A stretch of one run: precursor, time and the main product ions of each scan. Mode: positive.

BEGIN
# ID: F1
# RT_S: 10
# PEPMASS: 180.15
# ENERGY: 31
Peak                  peak_mz               relative abundance %
1                     105.17                4
2                     121.06                3
3                     132.14                5
4                     133.14                47
5                     134.13                63
6                     135.10                17
7                     137.19                2
8                     138.16                3
9                     145.14                3
10                    151.03                8
11                    152.06                17
12                    153.10                2
13                    161.03                12
14                    162.00                36
15                    163.06                100
END

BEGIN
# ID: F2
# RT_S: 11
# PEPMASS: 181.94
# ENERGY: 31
Peak                  peak_mz               relative abundance %
1                     105.15                3
2                     123.17                3
3                     133.11                43
4                     134.10                100
5                     135.11                43
6                     136.16                6
7                     153.15                4
8                     154.10                6
9                     162.13                3
10                    163.25                17
11                    164.08                23
12                    165.06                3
END

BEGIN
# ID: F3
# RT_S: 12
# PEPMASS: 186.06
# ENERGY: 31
Peak                  peak_mz               relative abundance %
1                     77.12                 4
2                     95.14                 5
3                     104.18                8
4                     110.08                30
5                     111.20                4
6                     120.16                9
7                     123.18                23
8                     125.18                2
9                     126.20                3
10                    138.10                4
11                    139.16                12
12                    140.17                5
13                    142.51                3
14                    143.13                8
15                    149.18                6
16                    151.05                15
17                    157.14                13
18                    158.17                4
19                    167.11                63
20                    168.30                37
21                    169.05                100
22                    170.11                62
END

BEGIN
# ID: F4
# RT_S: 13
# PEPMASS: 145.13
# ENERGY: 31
Peak                  peak_mz               relative abundance %
1                     85.13                 79
2                     86.20                 5
3                     98.14                 4
4                     99.10                 20
5                     102.03                4
6                     103.21                5
7                     127.02                100
END

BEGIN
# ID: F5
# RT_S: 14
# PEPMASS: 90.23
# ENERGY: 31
Peak                  peak_mz               relative abundance %
1                     59.93                 2
2                     61.50                 27
3                     62.18                 56
4                     72.16                 100
5                     73.21                 3
END

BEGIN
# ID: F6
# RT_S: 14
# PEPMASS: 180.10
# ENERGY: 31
Peak                  peak_mz               relative abundance %
1                     105.15                4
2                     123.12                3
3                     132.30                5
4                     133.12                42
5                     134.12                55
6                     135.10                15
7                     138.10                4
8                     145.05                4
9                     151.01                15
10                    152.13                14
11                    153.18                2
12                    161.07                12
13                    161.99                35
14                    163.17                100
END

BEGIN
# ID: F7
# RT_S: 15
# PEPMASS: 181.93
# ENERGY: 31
Peak                  peak_mz               relative abundance %
1                     105.20                2
2                     123.17                2
3                     133.18                51
4                     134.12                100
5                     135.13                45
6                     136.12                7
7                     138.14                3
8                     139.10                2
9                     153.15                5
10                    154.20                7
11                    161.02                2
12                    162.01                3
13                    163.07                13
14                    164.02                23
15                    165.10                5
END

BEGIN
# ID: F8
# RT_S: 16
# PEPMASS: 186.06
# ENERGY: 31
Peak                  peak_mz               relative abundance %
1                     77.04                 6
2                     95.04                 9
3                     104.14                9
4                     110.18                25
5                     111.17                4
6                     120.09                11
7                     123.17                22
8                     125.03                4
9                     126.14                3
10                    138.15                4
11                    139.16                11
12                    140.16                5
13                    142.35                3
14                    143.07                9
15                    149.11                5
16                    151.09                15
17                    157.11                11
18                    158.19                4
19                    167.05                63
20                    168.35                42
21                    169.09                100
22                    170.01                70
END

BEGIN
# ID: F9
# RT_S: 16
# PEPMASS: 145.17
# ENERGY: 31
Peak                  peak_mz               relative abundance %
1                     85.12                 78
2                     86.13                 6
3                     98.28                 4
4                     99.08                 21
5                     102.08                5
6                     103.11                6
7                     126.27                6
8                     127.09                100
END

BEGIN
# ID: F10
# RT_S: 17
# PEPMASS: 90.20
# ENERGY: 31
Peak                  peak_mz               relative abundance %
1                     60.40                 2
2                     61.53                 17
3                     62.22                 47
4                     72.09                 100
5                     73.23                 13
END

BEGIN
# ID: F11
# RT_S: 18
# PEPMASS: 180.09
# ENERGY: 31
Peak                  peak_mz               relative abundance %
1                     105.12                4
2                     120.22                3
3                     121.12                2
4                     123.21                3
5                     132.14                6
6                     133.16                55
7                     134.12                65
8                     135.17                19
9                     137.08                3
10                    138.25                5
11                    145.13                2
12                    147.06                3
13                    148.00                2
14                    150.18                3
15                    151.06                15
16                    152.17                20
17                    153.11                3
18                    161.14                16
19                    162.10                43
20                    163.08                100
END

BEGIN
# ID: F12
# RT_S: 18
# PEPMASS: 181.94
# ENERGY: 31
Peak                  peak_mz               relative abundance %
1                     105.13                3
2                     133.17                50
3                     134.15                100
4                     135.14                45
5                     136.21                6
6                     139.17                2
7                     153.08                4
8                     154.12                8
9                     161.04                3
10                    162.14                3
11                    163.26                16
12                    164.06                21
13                    165.13                4
END

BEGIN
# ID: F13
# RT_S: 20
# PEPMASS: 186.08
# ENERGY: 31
Peak                  peak_mz               relative abundance %
1                     77.15                 4
2                     95.05                 7
3                     104.03                7
4                     110.10                30
5                     111.11                4
6                     120.08                9
7                     123.14                24
8                     125.22                3
9                     138.09                3
10                    139.19                13
11                    140.14                5
12                    142.92                15
13                    149.21                5
14                    150.27                3
15                    151.07                14
16                    153.14                3
17                    157.20                13
18                    158.14                4
19                    167.11                64
20                    168.31                34
21                    169.03                100
22                    170.09                66
END

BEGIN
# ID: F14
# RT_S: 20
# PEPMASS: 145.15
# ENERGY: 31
Peak                  peak_mz               relative abundance %
1                     85.13                 78
2                     86.17                 5
3                     98.30                 5
4                     99.09                 22
5                     101.97                4
6                     103.12                5
7                     126.27                5
8                     127.07                100
END

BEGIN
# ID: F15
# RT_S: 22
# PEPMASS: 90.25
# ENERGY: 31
Peak                  peak_mz               relative abundance %
1                     58.23                 2
2                     60.01                 3
3                     61.04                 10
4                     62.04                 57
5                     72.15                 100
6                     73.08                 13
END

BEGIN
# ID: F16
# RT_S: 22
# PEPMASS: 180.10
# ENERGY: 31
Peak                  peak_mz               relative abundance %
1                     105.14                5
2                     121.10                3
3                     123.14                3
4                     132.32                8
5                     133.12                50
6                     134.13                63
7                     135.13                17
8                     137.13                4
9                     138.21                3
10                    145.03                3
11                    147.02                3
12                    150.37                3
13                    151.05                11
14                    152.08                20
15                    153.11                3
16                    161.04                16
17                    162.07                25
18                    163.14                100
19                    165.11                3
END

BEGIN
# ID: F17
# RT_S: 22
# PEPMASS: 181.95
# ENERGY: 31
Peak                  peak_mz               relative abundance %
1                     105.14                4
2                     123.26                2
3                     133.15                55
4                     134.13                100
5                     135.12                46
6                     136.08                7
7                     138.15                2
8                     139.12                3
9                     140.19                2
10                    149.07                3
11                    153.07                5
12                    154.15                8
13                    162.11                4
14                    163.09                13
15                    164.01                18
16                    165.12                5
END

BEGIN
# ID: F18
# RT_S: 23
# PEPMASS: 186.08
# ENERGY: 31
Peak                  peak_mz               relative abundance %
1                     77.16                 4
2                     95.03                 7
3                     104.16                6
4                     110.11                23
5                     111.21                4
6                     120.11                7
7                     123.18                20
8                     125.08                3
9                     139.13                9
10                    140.18                4
11                    142.47                3
12                    143.13                9
13                    149.07                5
14                    150.44                2
15                    151.17                13
16                    153.20                2
17                    157.25                12
18                    158.22                3
19                    167.11                52
20                    168.31                28
21                    169.05                100
22                    170.10                54
END

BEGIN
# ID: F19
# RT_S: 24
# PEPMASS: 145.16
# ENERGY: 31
Peak                  peak_mz               relative abundance %
1                     85.13                 97
2                     86.20                 6
3                     98.21                 4
4                     99.09                 19
5                     101.99                2
6                     103.19                6
7                     127.02                100
END

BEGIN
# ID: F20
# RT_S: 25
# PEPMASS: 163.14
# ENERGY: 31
Peak                  peak_mz               relative abundance %
1                     89.18                 29
2                     101.15                7
3                     105.15                4
4                     107.09                100
5                     116.11                2
6                     117.10                13
7                     118.00                9
8                     119.00                4
9                     121.20                4
10                    127.01                2
11                    131.17                7
12                    131.98                28
13                    133.92                20
14                    135.07                5
15                    144.27                6
16                    145.09                18
17                    146.00                9
18                    147.19                3
END

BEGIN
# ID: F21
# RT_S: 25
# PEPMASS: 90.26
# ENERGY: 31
Peak                  peak_mz               relative abundance %
1                     61.03                 8
2                     62.06                 43
3                     72.17                 100
4                     73.23                 7
END

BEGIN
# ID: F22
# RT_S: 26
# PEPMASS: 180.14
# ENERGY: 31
Peak                  peak_mz               relative abundance %
1                     105.15                3
2                     121.19                2
3                     123.18                2
4                     132.10                5
5                     133.09                51
6                     134.14                81
7                     135.21                20
8                     137.11                2
9                     138.08                4
10                    145.08                4
11                    147.03                3
12                    151.03                9
13                    152.15                17
14                    153.12                3
15                    161.06                12
16                    162.14                32
17                    163.08                100
END

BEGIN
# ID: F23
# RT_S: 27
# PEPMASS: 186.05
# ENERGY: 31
Peak                  peak_mz               relative abundance %
1                     77.14                 4
2                     95.16                 5
3                     104.08                6
4                     110.22                28
5                     111.10                5
6                     120.09                7
7                     123.14                24
8                     125.02                4
9                     126.15                3
10                    138.16                3
11                    139.12                13
12                    140.14                5
13                    143.13                9
14                    149.11                6
15                    150.55                5
16                    151.20                12
17                    157.15                11
18                    158.14                4
19                    167.11                56
20                    168.31                39
21                    169.02                100
22                    170.07                55
END

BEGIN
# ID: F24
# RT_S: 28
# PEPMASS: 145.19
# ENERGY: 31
Peak                  peak_mz               relative abundance %
1                     85.13                 91
2                     86.19                 6
3                     98.24                 4
4                     99.09                 21
5                     102.00                3
6                     103.16                5
7                     126.27                6
8                     127.08                100
END

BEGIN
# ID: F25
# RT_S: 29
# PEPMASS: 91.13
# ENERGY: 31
Peak                  peak_mz               relative abundance %
1                     60.93                 6
2                     62.20                 5
3                     63.32                 3
4                     72.16                 20
5                     73.17                 100
6                     75.23                 4
7                     90.91                 4
END

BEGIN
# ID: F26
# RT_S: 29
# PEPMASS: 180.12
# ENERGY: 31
Peak                  peak_mz               relative abundance %
1                     105.15                4
2                     120.23                2
3                     123.15                3
4                     132.24                8
5                     133.16                56
6                     134.13                64
7                     135.11                16
8                     137.16                4
9                     138.14                3
10                    147.01                3
11                    148.95                2
12                    150.91                15
13                    152.10                18
14                    161.07                13
15                    162.03                34
16                    163.07                100
END

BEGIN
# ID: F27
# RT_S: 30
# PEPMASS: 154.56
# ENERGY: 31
Peak                  peak_mz               relative abundance %
1                     81.15                 4
2                     93.19                 27
3                     94.08                 6
4                     95.11                 17
5                     96.09                 6
6                     97.14                 7
7                     99.15                 5
8                     108.08                13
9                     109.13                47
10                    110.09                15
11                    111.08                12
12                    112.08                6
13                    113.14                10
14                    121.27                7
15                    122.09                21
16                    123.06                8
17                    126.10                12
18                    127.18                15
19                    135.99                75
20                    137.06                100
21                    138.12                4
22                    145.72                7
END

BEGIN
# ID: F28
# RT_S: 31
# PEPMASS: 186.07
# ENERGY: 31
Peak                  peak_mz               relative abundance %
1                     77.11                 6
2                     95.15                 7
3                     104.22                6
4                     107.18                2
5                     110.12                30
6                     111.21                4
7                     120.11                8
8                     123.22                26
9                     125.16                3
10                    138.15                3
11                    139.15                12
12                    140.11                6
13                    143.09                10
14                    149.21                5
15                    150.99                16
16                    153.08                4
17                    157.15                14
18                    158.12                6
19                    167.08                70
20                    168.25                39
21                    169.05                100
22                    170.11                63
END

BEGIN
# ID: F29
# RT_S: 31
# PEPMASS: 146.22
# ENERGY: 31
Peak                  peak_mz               relative abundance %
1                     58.22                 4
2                     72.14                 48
3                     75.14                 25
4                     85.11                 3
5                     112.16                13
6                     127.09                4
7                     129.13                100
8                     136.77                2
END

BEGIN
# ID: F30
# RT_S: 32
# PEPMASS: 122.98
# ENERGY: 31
Peak                  peak_mz               relative abundance %
1                     57.10                 16
2                     67.20                 11
3                     79.14                 9
4                     81.09                 100
5                     94.19                 3
6                     95.16                 33
7                     103.17                2
8                     104.04                3
9                     105.08                3
10                    107.04                3
11                    123.26                4
END

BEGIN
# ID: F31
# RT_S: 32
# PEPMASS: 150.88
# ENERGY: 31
Peak                  peak_mz               relative abundance %
1                     93.16                 9
2                     95.20                 2
3                     104.21                4
4                     105.07                2
5                     107.09                100
6                     109.10                21
7                     117.01                3
8                     118.07                4
9                     122.08                4
10                    123.10                23
11                    126.88                13
12                    131.97                26
13                    132.99                92
END

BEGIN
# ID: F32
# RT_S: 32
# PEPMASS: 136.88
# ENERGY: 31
Peak                  peak_mz               relative abundance %
1                     64.28                 3
2                     81.14                 15
3                     89.04                 4
4                     89.98                 3
5                     91.06                 26
6                     92.39                 3
7                     93.02                 33
8                     95.15                 38
9                     100.12                3
10                    103.04                8
11                    104.03                14
12                    107.10                11
13                    108.13                26
14                    109.11                29
15                    113.05                4
16                    116.03                3
17                    117.01                11
18                    118.04                100
19                    119.04                58
20                    123.20                4
21                    128.03                4
22                    137.11                4
END

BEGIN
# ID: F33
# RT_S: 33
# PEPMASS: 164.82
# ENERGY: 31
Peak                  peak_mz               relative abundance %
1                     105.13                3
2                     107.18                7
3                     108.11                6
4                     117.04                10
5                     117.98                33
6                     119.05                7
7                     120.06                4
8                     121.07                15
9                     122.23                5
10                    123.15                9
11                    130.92                4
12                    132.01                100
13                    133.17                19
14                    134.07                46
15                    135.10                5
16                    136.09                10
17                    137.06                12
18                    146.00                72
19                    146.95                65
20                    149.31                3
21                    150.03                4
22                    164.94                11
END

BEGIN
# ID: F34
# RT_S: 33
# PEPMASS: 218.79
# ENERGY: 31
Peak                  peak_mz               relative abundance %
1                     200.88                100
2                     218.93                5
END

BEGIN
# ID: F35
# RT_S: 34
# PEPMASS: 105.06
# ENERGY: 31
Peak                  peak_mz               relative abundance %
1                     87.17                 100
END

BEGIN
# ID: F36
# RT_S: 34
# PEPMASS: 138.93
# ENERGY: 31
Peak                  peak_mz               relative abundance %
1                     69.08                 2
2                     81.23                 4
3                     83.10                 6
4                     93.09                 10
5                     94.23                 3
6                     95.15                 11
7                     97.15                 3
8                     109.05                5
9                     110.19                7
10                    111.20                10
11                    121.08                100
12                    122.14                2
13                    129.77                6
14                    139.11                3
END

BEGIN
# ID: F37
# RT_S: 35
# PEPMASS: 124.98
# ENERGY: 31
Peak                  peak_mz               relative abundance %
1                     68.16                 3
2                     69.18                 9
3                     81.06                 19
4                     82.19                 10
5                     85.06                 18
6                     93.24                 4
7                     96.00                 9
8                     97.20                 20
9                     98.19                 9
10                    99.16                 3
11                    103.14                6
12                    106.47                5
13                    107.15                21
14                    115.18                100
15                    124.95                3
END

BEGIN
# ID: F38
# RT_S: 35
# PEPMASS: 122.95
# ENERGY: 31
Peak                  peak_mz               relative abundance %
1                     57.11                 7
2                     65.44                 2
3                     67.16                 19
4                     79.11                 16
5                     81.13                 83
6                     94.13                 13
7                     95.14                 40
8                     96.23                 4
9                     100.24                5
10                    104.08                28
11                    105.01                100
12                    106.17                3
13                    113.67                4
14                    123.09                57
END

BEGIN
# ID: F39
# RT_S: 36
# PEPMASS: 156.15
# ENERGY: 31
Peak                  peak_mz               relative abundance %
1                     110.21                100
END

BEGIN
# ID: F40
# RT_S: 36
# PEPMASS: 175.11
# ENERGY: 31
Peak                  peak_mz               relative abundance %
1                     60.12                 50
2                     70.20                 8
3                     72.21                 2
4                     112.10                5
5                     114.20                4
6                     115.27                2
7                     116.11                53
8                     130.20                38
9                     157.12                76
10                    158.15                100
END

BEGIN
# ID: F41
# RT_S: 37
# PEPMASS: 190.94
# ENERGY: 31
Peak                  peak_mz               relative abundance %
1                     122.91                100
END

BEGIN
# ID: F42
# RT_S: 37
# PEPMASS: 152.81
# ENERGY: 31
Peak                  peak_mz               relative abundance %
1                     81.16                 16
2                     83.29                 12
3                     85.00                 7
4                     96.34                 7
5                     97.12                 17
6                     107.12                6
7                     108.19                34
8                     109.28                25
9                     111.09                20
10                    121.08                91
11                    124.24                28
12                    124.89                42
13                    134.11                54
14                    135.21                100
END

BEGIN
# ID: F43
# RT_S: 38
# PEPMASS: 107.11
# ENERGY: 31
Peak                  peak_mz               relative abundance %
1                     60.13                 40
2                     70.32                 8
3                     78.90                 6
4                     87.82                 19
5                     89.35                 50
6                     107.08                100
END

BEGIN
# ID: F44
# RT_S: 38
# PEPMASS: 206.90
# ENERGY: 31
Peak                  peak_mz               relative abundance %
1                     122.94                100
2                     146.99                8
END

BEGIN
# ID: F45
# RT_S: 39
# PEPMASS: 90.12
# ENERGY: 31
Peak                  peak_mz               relative abundance %
1                     72.05                 100
END

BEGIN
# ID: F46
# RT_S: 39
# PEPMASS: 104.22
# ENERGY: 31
Peak                  peak_mz               relative abundance %
1                     58.14                 5
2                     60.17                 100
3                     86.16                 10
4                     87.17                 20
5                     104.23                43
END

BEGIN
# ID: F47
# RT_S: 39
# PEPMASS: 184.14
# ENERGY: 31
Peak                  peak_mz               relative abundance %
1                     60.11                 13
2                     71.16                 2
3                     86.15                 100
4                     87.23                 5
5                     125.02                25
6                     166.06                4
END

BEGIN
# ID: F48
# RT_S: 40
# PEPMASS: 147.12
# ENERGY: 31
Peak                  peak_mz               relative abundance %
1                     130.04                100
END

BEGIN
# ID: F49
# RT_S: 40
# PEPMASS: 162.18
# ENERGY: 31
Peak                  peak_mz               relative abundance %
1                     60.15                 94
2                     61.22                 3
3                     85.06                 7
4                     102.24                36
5                     103.07                100
6                     104.18                3
END

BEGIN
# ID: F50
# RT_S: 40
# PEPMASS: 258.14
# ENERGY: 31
Peak                  peak_mz               relative abundance %
1                     104.14                100
END

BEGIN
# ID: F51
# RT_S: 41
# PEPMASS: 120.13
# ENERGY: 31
Peak                  peak_mz               relative abundance %
1                     74.12                 96
2                     102.09                100
END

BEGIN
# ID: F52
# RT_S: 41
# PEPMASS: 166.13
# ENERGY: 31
Peak                  peak_mz               relative abundance %
1                     56.11                 7
2                     74.11                 36
3                     75.07                 100
4                     102.16                4
5                     120.02                3
6                     131.01                6
7                     147.91                8
8                     149.05                77
END

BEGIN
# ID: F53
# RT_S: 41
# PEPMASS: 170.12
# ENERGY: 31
Peak                  peak_mz               relative abundance %
1                     56.11                 5
2                     72.12                 19
3                     74.09                 35
4                     78.06                 100
5                     79.17                 4
6                     102.16                3
7                     123.03                3
8                     134.13                5
9                     151.03                9
10                    152.06                72
11                    153.06                6
END

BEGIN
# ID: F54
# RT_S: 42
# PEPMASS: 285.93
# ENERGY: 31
Peak                  peak_mz               relative abundance %
1                     268.01                100
END

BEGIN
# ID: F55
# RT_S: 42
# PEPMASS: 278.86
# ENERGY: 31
Peak                  peak_mz               relative abundance %
1                     204.90                3
2                     243.07                15
3                     260.96                100
END

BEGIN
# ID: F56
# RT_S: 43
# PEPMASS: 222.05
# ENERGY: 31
Peak                  peak_mz               relative abundance %
1                     204.08                100
END

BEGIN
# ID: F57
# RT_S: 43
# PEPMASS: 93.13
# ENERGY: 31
Peak                  peak_mz               relative abundance %
1                     57.14                 7
2                     75.19                 100
END

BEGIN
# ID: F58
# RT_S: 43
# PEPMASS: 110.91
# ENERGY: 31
Peak                  peak_mz               relative abundance %
1                     55.16                 9
2                     65.12                 2
3                     67.02                 11
4                     68.20                 16
5                     69.16                 38
6                     82.32                 25
7                     83.19                 72
8                     84.20                 3
9                     91.24                 4
10                    93.15                 100
11                    111.09                9
END

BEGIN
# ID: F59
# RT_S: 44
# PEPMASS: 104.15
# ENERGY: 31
Peak                  peak_mz               relative abundance %
1                     58.14                 21
2                     86.06                 100
END

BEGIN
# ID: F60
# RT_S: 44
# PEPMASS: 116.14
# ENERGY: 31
Peak                  peak_mz               relative abundance %
1                     70.09                 100
END

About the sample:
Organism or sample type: Rattus norvegicus
MS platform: Thermo Q Exactive Orbitrap
Material: brain tissue
Method: positive mode, reversed phase C18-PFP
Sample: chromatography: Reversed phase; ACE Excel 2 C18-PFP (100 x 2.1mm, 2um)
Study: Cocaine administration and withdrawal
